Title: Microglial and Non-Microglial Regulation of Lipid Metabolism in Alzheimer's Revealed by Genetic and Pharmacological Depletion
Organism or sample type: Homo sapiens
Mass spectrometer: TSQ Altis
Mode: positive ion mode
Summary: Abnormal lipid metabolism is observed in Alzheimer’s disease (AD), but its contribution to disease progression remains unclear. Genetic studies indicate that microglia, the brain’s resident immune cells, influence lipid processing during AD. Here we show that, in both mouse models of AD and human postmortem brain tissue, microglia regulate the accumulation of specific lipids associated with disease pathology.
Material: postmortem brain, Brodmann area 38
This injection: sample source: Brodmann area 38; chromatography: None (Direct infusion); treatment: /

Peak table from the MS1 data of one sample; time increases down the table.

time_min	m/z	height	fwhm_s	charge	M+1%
0.49	416.0	4.9e4	7	-	-
0.49	388.9	3.4e4	5	-	-
0.49	421.9	1.1e4	4	-	-
0.51	358.2	3.1e5	4	-	-
0.51	336.1	2.7e5	3	-	-
0.51	529.4	2.6e5	4	-	-
0.51	315.1	2.2e5	3	-	-
0.51	530.2	2.0e5	3	-	-
0.51	494.3	1.2e5	3	-	-
0.51	459.5	1.2e5	6	-	-
0.51	260.5	8.1e4	10	-	-
0.51	476.2	5.7e4	5	-	-
0.51	465.1	3.1e4	5	-	-
0.52	525.3	3.1e5	4	-	-
0.52	362.2	3.1e5	3	-	-
0.52	314.1	2.3e5	2	-	-
0.52	597.4	2.3e5	4	-	-
0.53	474.2	3.2e5	3	-	-
0.53	202.0	3.2e5	3	-	-
0.53	319.1	3.1e5	3	-	-
0.53	586.2	2.9e5	5	-	-
0.53	318.1	2.8e5	3	-	-
0.53	538.3	2.7e5	3	-	-
0.53	403.2	2.5e5	3	-	-
0.53	568.0	2.3e5	4	-	-
0.53	435.2	2.1e5	3	-	-
0.53	377.2	2.1e5	4	-	-
0.53	543.3	2.1e5	3	-	-
0.53	316.1	1.4e5	3	-	-
0.53	568.5	1.0e5	3	-	-
0.53	478.5	3.3e4	4	-	-
0.55	466.3	1.1e5	4	-	-
0.55	536.1	4.0e4	6	-	-
0.56	260.1	2.7e5	3	-	-
0.56	582.9	8.0e4	9	-	-
0.57	580.3	3.0e5	11	-	-
0.57	368.3	3.0e5	3	-	-
0.57	248.0	2.9e5	3	-	-
0.57	521.2	2.9e5	3	-	-
0.57	506.2	1.9e5	5	-	-
